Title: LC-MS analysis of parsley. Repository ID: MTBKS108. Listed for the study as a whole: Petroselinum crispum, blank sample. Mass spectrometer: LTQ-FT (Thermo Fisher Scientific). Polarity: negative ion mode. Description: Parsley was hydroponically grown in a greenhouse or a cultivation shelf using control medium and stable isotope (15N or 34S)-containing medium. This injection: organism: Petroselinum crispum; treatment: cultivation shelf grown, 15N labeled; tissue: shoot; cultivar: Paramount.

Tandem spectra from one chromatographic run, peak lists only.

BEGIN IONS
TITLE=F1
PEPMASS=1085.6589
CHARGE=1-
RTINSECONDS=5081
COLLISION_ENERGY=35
705.9330 17
756.4171 16
777.6106 59
875.5385 18
915.8044 31
1041.9604 100
1043.3942 9
1070.6895 17
END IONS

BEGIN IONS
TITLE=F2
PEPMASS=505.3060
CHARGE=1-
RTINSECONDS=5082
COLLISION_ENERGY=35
225.0779 2
279.2857 100
280.2982 43
END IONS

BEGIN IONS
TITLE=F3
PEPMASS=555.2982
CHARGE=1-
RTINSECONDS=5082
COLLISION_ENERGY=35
223.9484 6
397.0485 13
401.4047 13
409.0354 6
499.1799 10
505.3871 100
509.3099 27
516.9086 4
536.3498 5
553.4150 4
END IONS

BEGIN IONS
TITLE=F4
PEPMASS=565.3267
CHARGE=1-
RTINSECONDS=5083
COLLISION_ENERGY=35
505.3991 48
506.3611 100
END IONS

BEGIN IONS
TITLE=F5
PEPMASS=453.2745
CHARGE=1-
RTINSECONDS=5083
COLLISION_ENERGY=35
255.2608 100
407.4738 12
END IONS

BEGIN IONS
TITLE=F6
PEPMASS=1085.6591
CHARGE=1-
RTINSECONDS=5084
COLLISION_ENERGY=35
506.7348 15
764.8683 5
774.6411 15
830.1398 19
833.3563 23
834.7638 18
917.4279 14
1051.8748 38
1056.2452 100
1069.7122 85
END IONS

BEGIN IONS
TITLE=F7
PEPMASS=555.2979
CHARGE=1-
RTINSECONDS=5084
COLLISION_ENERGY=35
277.2289 6
287.3193 6
311.3716 10
355.1133 5
438.1517 5
467.3351 9
498.9498 5
505.3983 100
519.7505 9
537.5167 5
END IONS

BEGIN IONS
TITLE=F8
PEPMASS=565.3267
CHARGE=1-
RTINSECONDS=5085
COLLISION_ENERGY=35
505.3887 43
506.3759 100
END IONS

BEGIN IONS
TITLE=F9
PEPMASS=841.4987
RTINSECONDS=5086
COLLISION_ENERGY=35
269.1364 48
277.2990 22
379.2064 22
397.2870 58
591.3569 100
609.2974 73
629.2010 34
779.4410 20
807.5638 19
823.3763 19
END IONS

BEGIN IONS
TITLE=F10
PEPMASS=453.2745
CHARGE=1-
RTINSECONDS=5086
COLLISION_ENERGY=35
255.2603 100
407.3527 15
END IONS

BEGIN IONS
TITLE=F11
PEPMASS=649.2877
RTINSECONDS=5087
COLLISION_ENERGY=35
281.2151 5
333.1317 3
503.6577 6
505.4711 4
565.3249 85
576.9401 5
589.0800 4
603.4855 4
605.2692 100
631.3284 14
END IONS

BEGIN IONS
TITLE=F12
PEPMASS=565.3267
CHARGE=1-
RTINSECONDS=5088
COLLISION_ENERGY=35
505.4221 92
506.3882 100
END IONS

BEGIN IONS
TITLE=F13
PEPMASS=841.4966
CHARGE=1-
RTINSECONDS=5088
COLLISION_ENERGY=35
269.2577 46
379.2173 18
397.1451 87
446.4285 19
562.9589 22
591.1840 100
609.2416 59
629.0765 42
798.2838 23
822.4018 18
END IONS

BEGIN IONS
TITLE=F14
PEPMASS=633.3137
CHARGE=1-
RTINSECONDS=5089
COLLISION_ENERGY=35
268.2212 22
451.3781 24
461.4316 19
507.2838 23
555.5941 19
557.5839 13
565.5737 32
587.5456 49
589.5213 24
615.3885 100
END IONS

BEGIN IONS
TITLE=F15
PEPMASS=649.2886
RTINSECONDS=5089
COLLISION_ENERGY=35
411.2573 3
439.4031 4
479.4089 4
505.5145 14
560.9757 4
565.2861 87
589.1168 4
603.3400 4
605.3464 100
620.9421 3
END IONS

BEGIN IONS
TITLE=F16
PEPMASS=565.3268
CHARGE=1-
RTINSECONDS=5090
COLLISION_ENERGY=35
505.3140 10
506.4144 13
507.4533 100
END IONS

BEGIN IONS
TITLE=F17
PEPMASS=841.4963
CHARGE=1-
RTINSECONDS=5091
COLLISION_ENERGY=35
269.3186 25
319.1714 20
379.0998 100
397.1736 98
537.8113 21
591.3970 100
609.5853 28
628.8365 59
647.0971 40
823.3673 40
END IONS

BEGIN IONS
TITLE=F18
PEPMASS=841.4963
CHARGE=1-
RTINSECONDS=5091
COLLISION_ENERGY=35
378.9894 83
380.4360 60
552.6647 48
592.4457 78
630.3091 49
646.9738 46
709.2758 52
796.0941 44
798.5317 100
833.9525 49
END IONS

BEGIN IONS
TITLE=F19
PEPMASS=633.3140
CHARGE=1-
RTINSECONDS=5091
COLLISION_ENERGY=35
327.1917 19
358.0809 29
507.1028 18
541.3416 18
557.3438 19
565.3458 24
573.4185 100
587.6722 21
615.3630 23
616.2721 65
END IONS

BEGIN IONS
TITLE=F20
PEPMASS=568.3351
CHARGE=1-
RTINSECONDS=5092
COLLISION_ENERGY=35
448.4805 4
500.1002 8
505.6132 6
506.7732 26
507.5027 36
508.4595 100
510.0313 3
522.1701 11
550.3757 3
553.1930 3
END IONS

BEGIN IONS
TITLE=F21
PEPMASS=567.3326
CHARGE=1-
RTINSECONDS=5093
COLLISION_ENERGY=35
505.3350 14
506.3846 28
507.4416 100
END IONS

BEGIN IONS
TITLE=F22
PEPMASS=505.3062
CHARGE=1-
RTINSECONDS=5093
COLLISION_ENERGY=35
225.0348 2
279.2658 100
END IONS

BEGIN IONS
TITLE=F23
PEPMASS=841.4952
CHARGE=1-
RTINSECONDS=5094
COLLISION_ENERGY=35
270.1020 100
287.1111 32
489.1385 90
548.5690 47
592.4006 86
623.3155 79
647.9276 62
746.4785 72
795.4380 39
800.5302 33
END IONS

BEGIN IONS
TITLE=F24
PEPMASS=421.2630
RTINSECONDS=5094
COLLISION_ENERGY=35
269.3056 15
282.1561 10
321.2094 10
325.3733 17
339.3475 47
341.3212 14
357.3407 100
375.1339 47
377.3858 27
403.2198 77
END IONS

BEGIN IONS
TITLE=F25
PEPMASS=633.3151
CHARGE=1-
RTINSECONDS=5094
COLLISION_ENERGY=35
457.7722 16
540.4177 17
549.4539 32
551.2123 17
565.3625 36
573.2750 15
587.0690 100
605.2452 22
615.2490 53
616.2648 64
END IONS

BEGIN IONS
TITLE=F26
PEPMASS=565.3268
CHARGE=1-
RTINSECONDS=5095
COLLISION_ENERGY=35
505.3437 9
506.5878 26
507.3566 100
END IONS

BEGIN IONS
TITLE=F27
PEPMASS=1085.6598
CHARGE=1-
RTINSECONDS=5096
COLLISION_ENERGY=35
564.7714 45
565.4125 95
754.7418 97
791.2401 89
833.8176 100
931.8000 39
939.0930 49
1029.1147 86
1035.4110 52
1057.0356 37
END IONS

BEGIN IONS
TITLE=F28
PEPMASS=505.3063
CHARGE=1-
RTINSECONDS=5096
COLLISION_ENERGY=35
225.1300 3
279.2813 100
END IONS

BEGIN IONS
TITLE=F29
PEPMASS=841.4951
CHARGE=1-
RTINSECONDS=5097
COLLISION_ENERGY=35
564.5261 100
610.4346 66
630.2149 48
670.0880 63
675.2523 46
779.4839 40
796.2254 43
803.8419 38
808.4532 90
820.7078 75
END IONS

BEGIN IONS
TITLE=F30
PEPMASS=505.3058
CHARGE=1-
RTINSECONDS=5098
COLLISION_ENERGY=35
225.1326 2
279.2627 100
END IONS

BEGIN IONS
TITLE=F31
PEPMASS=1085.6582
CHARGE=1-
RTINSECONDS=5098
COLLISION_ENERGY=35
409.1519 87
731.8079 68
877.1503 51
1049.4888 100
1065.8636 37
1070.1349 20
1070.9907 62
END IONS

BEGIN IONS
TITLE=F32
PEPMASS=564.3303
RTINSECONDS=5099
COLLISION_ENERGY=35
269.2164 100
270.1018 88
271.1702 6
311.2579 6
323.9801 7
431.2275 13
432.0801 56
461.3373 31
537.3159 11
560.5637 14
END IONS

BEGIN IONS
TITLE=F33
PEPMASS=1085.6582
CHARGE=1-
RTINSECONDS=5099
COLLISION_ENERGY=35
708.4945 43
724.5704 34
910.4475 49
971.3489 100
1019.0923 46
1026.8508 23
END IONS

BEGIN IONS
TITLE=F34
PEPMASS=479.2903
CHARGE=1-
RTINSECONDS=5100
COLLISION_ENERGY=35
281.2818 100
END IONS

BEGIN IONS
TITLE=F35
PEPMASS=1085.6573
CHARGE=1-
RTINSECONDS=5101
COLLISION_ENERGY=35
563.3756 14
752.6400 42
833.6786 100
855.2589 30
971.9963 39
1024.2247 61
1030.8928 58
1049.8403 57
1067.5029 45
END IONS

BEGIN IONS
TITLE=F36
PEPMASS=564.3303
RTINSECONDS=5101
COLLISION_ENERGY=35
184.2157 7
269.1394 61
270.1466 100
284.9531 6
432.1704 16
433.2818 13
443.7379 7
504.4406 62
527.8347 5
547.5198 5
END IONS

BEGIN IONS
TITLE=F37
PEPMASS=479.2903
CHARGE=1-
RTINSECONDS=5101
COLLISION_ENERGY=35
197.1009 13
215.0376 100
282.3273 12
393.1877 9
395.1521 8
410.8322 9
433.2042 16
461.2429 40
462.1425 25
477.2046 8
END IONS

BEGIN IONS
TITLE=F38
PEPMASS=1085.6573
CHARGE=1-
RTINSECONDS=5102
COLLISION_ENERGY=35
816.5344 50
830.9528 16
970.5159 34
1006.0427 94
1042.5212 36
1057.8872 62
1068.4279 100
END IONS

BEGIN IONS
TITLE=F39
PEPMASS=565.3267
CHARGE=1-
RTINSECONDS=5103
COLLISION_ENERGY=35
505.3655 100
END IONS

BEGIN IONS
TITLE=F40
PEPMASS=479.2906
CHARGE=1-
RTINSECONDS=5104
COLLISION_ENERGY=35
281.2943 100
END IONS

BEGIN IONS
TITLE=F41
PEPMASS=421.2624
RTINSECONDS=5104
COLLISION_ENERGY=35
269.2244 6
277.3473 8
283.1494 5
325.3152 28
339.3690 37
341.3046 6
357.3697 100
375.0420 20
377.3263 15
403.2784 20
END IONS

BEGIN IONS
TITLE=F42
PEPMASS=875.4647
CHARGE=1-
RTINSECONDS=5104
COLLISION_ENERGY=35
340.1498 8
527.2449 10
545.3052 9
663.2261 8
683.1616 31
811.3282 14
813.3953 12
829.2025 100
831.3702 18
857.5427 34
END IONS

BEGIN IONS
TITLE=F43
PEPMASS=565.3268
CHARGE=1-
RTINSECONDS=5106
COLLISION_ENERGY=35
505.3530 100
END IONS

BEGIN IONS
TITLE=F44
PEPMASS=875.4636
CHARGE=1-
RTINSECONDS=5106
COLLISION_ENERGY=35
270.7913 10
545.3685 19
569.3231 9
703.0543 9
712.3433 9
780.1085 9
812.2838 12
829.3331 100
839.3559 10
857.2924 42
END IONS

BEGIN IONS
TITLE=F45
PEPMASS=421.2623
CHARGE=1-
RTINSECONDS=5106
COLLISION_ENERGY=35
325.2637 21
339.3159 25
341.2338 10
357.2660 100
365.1980 9
374.3972 8
375.2405 23
377.3333 20
403.0921 15
403.7275 15
END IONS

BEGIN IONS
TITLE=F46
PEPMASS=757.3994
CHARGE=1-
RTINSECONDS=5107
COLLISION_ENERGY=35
447.3179 85
497.2332 36
507.3402 40
563.3729 33
685.8845 51
713.5740 60
719.0048 76
721.7071 24
737.5634 40
739.3426 100
END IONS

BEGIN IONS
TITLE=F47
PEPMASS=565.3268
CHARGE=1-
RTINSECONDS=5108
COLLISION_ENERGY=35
505.3538 100
END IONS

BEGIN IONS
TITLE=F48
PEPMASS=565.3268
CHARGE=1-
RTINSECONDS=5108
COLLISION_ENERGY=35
505.4037 51
506.3633 100
END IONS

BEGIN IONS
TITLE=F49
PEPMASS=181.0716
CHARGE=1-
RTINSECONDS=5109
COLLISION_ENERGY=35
70.9434 6
88.8715 28
100.9724 40
112.9763 8
118.8960 38
130.9872 14
142.9631 10
148.9056 9
161.0330 8
163.0754 100
END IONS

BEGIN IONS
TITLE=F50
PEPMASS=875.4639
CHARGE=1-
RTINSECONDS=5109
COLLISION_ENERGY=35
395.1251 5
407.3838 5
527.7155 5
657.3068 9
761.7336 7
829.2933 100
831.8275 6
835.4379 5
857.1576 15
857.8973 11
END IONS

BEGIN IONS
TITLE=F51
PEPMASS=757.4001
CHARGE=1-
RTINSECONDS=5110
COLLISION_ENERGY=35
412.8351 26
427.1518 32
479.2618 34
481.3333 87
575.8298 18
653.0634 34
689.7037 47
697.3146 28
711.6172 30
739.3641 100
END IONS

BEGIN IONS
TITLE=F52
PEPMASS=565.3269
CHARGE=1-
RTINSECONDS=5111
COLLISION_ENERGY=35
505.5197 41
506.3774 100
END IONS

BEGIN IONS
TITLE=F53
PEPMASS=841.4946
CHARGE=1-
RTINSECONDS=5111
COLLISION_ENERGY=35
443.9332 30
528.2466 17
749.9429 16
757.5282 24
765.5237 16
787.8265 32
795.2026 100
805.4067 30
807.6534 16
823.5060 27
END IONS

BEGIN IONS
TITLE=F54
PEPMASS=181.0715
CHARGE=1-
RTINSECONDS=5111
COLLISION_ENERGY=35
58.9723 5
88.8694 32
100.9747 40
113.0133 11
118.8493 32
130.8914 16
143.0239 10
148.8712 12
160.9580 6
163.0036 100
END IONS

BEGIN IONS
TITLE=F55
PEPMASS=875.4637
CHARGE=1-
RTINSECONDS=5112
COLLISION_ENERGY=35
292.2965 12
505.4399 13
546.2275 16
551.1877 12
563.5046 17
761.8791 14
770.3391 11
780.5417 17
830.2469 100
840.6574 17
END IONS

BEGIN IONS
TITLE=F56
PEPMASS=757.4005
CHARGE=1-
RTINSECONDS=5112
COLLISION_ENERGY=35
343.1511 71
537.6301 39
565.3795 47
573.4110 62
583.1747 92
645.5793 51
668.7465 62
673.1495 100
710.3491 35
739.6520 69
END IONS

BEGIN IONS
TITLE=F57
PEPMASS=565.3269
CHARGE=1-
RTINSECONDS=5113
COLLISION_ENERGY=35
505.4264 25
506.3520 100
END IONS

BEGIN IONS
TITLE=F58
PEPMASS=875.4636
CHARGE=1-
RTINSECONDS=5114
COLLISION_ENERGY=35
563.4626 18
718.5110 30
810.2298 28
814.1944 24
829.3840 47
830.4194 100
844.2286 36
852.7881 27
857.4692 18
868.7429 18
END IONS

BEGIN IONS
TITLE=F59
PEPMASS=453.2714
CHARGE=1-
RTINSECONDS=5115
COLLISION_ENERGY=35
255.2315 37
407.3399 100
435.0794 10
END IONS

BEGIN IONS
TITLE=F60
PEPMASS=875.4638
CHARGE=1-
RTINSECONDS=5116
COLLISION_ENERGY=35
281.1622 18
329.3922 19
654.4498 19
779.9202 19
792.0132 18
813.8555 22
829.2705 29
830.3650 100
843.3834 31
857.7427 33
END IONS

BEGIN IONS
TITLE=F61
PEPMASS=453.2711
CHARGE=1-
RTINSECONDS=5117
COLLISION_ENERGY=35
255.2068 38
407.3194 100
434.8307 6
END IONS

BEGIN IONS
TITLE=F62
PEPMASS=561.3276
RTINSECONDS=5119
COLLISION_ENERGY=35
281.0980 3
442.8851 2
455.2765 3
472.9858 3
487.1496 2
497.3926 5
515.2977 100
541.0048 4
543.2617 16
544.0268 11
END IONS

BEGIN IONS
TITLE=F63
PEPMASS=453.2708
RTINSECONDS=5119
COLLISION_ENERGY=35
255.2986 35
407.3488 100
435.1566 5
END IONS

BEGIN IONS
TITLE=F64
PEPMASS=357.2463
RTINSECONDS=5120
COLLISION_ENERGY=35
227.2873 3
229.0815 4
241.1726 3
257.1965 2
285.3082 4
297.3025 3
299.2518 2
323.3479 20
339.2675 100
341.1777 7
END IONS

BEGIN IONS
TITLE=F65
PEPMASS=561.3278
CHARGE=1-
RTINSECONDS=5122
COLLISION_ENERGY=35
253.0829 9
279.3358 87
501.2334 2
503.3709 2
515.2209 100
543.8156 2
END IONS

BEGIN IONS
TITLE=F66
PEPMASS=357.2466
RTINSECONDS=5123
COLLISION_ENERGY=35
215.1604 3
229.1033 3
243.2137 4
257.2265 3
271.2742 4
285.3344 7
297.2362 4
323.3435 14
339.2327 100
341.2736 7
END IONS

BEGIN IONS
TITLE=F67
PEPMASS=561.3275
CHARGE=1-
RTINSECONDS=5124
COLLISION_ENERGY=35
253.2568 3
269.1079 87
279.3096 16
311.1909 3
413.3065 4
428.0667 3
431.2721 17
443.1948 6
516.1530 100
END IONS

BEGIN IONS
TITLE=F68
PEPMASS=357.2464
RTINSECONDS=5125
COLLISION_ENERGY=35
227.1983 3
229.1568 3
271.3384 3
285.2177 3
299.3681 3
313.3558 5
315.2941 4
323.3085 17
339.2931 100
341.2059 6
END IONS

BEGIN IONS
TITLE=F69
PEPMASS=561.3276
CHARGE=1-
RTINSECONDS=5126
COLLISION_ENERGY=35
253.2210 5
269.0527 98
279.3207 36
280.2856 60
368.3134 3
431.2891 15
443.3988 4
512.3613 2
515.4608 16
516.2066 100
END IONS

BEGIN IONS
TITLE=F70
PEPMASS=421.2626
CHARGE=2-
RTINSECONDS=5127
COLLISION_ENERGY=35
283.3057 5
325.3824 27
339.3880 44
341.3264 9
343.1631 5
357.3686 100
374.5133 10
375.1485 27
402.5180 7
403.2835 20
END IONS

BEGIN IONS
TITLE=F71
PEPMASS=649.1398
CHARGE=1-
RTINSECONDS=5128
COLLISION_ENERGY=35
239.2285 3
311.1796 4
464.4244 3
565.4495 5
595.8293 6
602.9304 6
604.0439 4
605.1602 100
630.2734 11
633.3320 4
END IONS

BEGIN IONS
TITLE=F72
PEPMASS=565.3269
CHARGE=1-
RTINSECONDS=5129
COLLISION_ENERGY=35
505.3602 100
END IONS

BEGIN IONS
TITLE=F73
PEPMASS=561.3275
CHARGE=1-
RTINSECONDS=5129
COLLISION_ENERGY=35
253.0823 4
254.1386 4
269.1669 42
279.3099 32
280.3520 55
311.1166 2
431.0957 6
443.3241 2
516.0718 100
END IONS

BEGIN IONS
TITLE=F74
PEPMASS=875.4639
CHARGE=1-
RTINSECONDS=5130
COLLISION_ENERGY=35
527.4216 36
545.3746 44
551.0622 30
639.3940 32
762.2985 20
803.4507 19
829.3147 100
839.4228 19
852.1041 23
857.2695 27
END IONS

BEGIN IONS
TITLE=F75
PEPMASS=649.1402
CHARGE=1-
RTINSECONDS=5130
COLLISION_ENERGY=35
418.2341 10
423.7038 10
499.4120 11
590.0402 7
592.3483 6
602.5641 9
605.2377 100
607.8596 7
630.3594 10
631.4778 7
END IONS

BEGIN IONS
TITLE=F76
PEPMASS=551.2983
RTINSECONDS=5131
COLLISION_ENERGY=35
201.8830 42
207.0930 43
224.7755 100
455.9553 77
466.2017 47
467.4885 64
487.3712 61
507.4189 57
532.8845 92
533.5534 82
END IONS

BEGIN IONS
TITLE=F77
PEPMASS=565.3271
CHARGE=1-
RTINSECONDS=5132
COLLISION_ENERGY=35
505.3594 100
END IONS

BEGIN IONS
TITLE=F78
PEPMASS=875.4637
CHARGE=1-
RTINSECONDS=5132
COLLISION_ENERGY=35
453.4443 18
527.3508 26
545.3082 21
567.7233 18
671.2673 20
759.6499 42
762.2508 17
829.1832 68
847.2020 20
857.0749 100
END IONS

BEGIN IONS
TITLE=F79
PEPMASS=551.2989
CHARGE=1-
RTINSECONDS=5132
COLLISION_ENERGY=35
224.9848 25
337.2992 20
409.3430 14
455.2868 26
479.3929 12
506.1559 11
515.4059 19
521.2369 10
523.2537 12
533.3690 100
END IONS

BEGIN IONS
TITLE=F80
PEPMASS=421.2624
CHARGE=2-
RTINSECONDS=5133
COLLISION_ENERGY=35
205.1806 13
283.3114 14
325.3507 46
339.2640 69
357.3749 100
365.2266 24
374.6039 21
375.2076 10
377.2093 16
403.2404 64
END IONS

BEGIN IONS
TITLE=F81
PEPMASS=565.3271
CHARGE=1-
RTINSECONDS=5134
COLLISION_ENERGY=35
505.3771 100
END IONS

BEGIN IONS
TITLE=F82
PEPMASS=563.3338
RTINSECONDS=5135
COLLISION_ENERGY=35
269.0791 100
270.1806 8
279.2259 20
310.9599 3
413.3969 3
431.1939 20
443.2263 2
516.4926 5
517.2745 40
545.6467 3
END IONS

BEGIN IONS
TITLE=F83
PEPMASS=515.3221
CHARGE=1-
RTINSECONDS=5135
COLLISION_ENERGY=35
233.2407 41
253.1402 100
350.2432 75
372.0570 41
409.3033 49
437.4259 39
443.0695 54
471.2287 60
497.1306 65
497.7953 32
END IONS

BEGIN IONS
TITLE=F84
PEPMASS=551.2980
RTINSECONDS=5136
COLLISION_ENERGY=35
278.1148 33
292.9144 49
429.0662 42
443.2508 51
455.2047 51
489.5424 45
507.3596 93
515.3038 59
521.3984 37
533.3670 100
END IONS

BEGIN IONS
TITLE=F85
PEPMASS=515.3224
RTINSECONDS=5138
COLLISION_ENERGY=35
235.2720 3
253.1693 6
265.2985 3
279.3370 100
351.3985 3
430.8041 3
469.4395 4
471.0970 8
496.7330 4
497.7933 6
END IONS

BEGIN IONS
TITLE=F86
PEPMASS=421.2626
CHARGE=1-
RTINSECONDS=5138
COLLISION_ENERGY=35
243.1412 4
283.2924 5
313.0302 5
321.0598 12
325.2968 29
339.2448 44
357.3135 100
365.4133 10
375.2328 24
403.3103 38
END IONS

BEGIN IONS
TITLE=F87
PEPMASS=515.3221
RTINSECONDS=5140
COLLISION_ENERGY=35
279.2814 100
411.1169 4
426.9292 3
447.1567 3
469.3077 5
471.1823 3
479.3996 6
480.3254 4
497.3290 20
500.1819 6
END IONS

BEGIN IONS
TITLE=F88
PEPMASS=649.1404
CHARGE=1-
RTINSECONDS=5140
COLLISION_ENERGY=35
274.9315 3
560.1241 4
565.1882 4
581.0679 4
594.9177 4
603.6210 5
605.2974 100
622.5998 4
630.6125 4
631.3160 7
END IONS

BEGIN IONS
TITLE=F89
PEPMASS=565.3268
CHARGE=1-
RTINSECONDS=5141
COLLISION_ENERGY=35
272.1071 3
505.6718 28
506.4102 100
520.0413 7
522.4008 5
END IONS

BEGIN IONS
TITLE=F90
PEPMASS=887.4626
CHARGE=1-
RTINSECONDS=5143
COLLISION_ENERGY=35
529.6758 20
557.2136 56
558.5444 23
563.0321 29
727.7733 21
827.6999 75
841.2116 100
842.8742 26
851.5357 19
855.2862 22
END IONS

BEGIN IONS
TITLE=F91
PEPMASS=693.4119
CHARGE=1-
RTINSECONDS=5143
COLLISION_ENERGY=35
215.2109 50
279.3421 50
413.3807 5
415.2744 2
477.4142 15
491.7741 3
617.5068 4
646.9941 5
661.3217 6
675.4984 100
END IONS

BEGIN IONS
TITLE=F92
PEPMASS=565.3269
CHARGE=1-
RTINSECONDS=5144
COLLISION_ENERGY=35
270.1102 3
470.1350 4
505.5985 14
506.4730 100
END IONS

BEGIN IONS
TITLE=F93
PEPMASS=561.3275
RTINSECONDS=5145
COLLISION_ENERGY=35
253.1561 12
279.2231 85
515.2155 100
END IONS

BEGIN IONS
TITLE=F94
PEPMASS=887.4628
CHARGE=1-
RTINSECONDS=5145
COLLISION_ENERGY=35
397.3855 13
504.0775 10
529.3400 26
556.3102 69
666.7133 10
762.2062 16
790.1113 16
824.3627 13
841.3239 100
869.1899 28
END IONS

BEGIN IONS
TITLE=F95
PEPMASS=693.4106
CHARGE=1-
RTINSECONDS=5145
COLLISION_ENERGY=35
215.1248 78
277.1940 5
279.3377 78
413.2843 4
477.2888 37
535.2679 4
545.2227 6
617.3821 9
675.4301 100
676.1324 6
END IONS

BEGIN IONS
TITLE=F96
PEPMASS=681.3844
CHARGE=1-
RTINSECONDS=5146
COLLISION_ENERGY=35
213.2290 7
249.1979 46
253.2069 14
393.3844 11
431.2675 34
449.3176 100
545.6017 9
587.1913 6
637.1622 13
663.2892 21
END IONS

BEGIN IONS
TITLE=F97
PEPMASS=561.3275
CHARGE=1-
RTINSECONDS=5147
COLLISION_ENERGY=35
253.1346 8
279.2422 69
515.2204 100
END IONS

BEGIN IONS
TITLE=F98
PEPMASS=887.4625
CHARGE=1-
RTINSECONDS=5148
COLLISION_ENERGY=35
556.3777 31
564.8757 14
616.4391 25
697.6149 18
822.9795 13
841.2240 100
849.1332 29
851.4843 16
860.5175 24
869.6099 37
END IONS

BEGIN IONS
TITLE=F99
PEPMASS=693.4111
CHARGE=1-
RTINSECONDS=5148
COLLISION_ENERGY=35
215.1893 60
279.3036 58
351.1559 3
391.4797 3
459.5281 3
477.3867 23
617.4383 8
647.2764 3
675.4277 100
684.1938 4
END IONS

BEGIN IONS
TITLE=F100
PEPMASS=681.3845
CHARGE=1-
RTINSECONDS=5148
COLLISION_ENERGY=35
213.1055 12
249.1462 34
253.2309 8
393.4448 8
431.1318 27
449.3627 100
635.5971 12
637.3115 12
663.0753 14
663.9028 9
END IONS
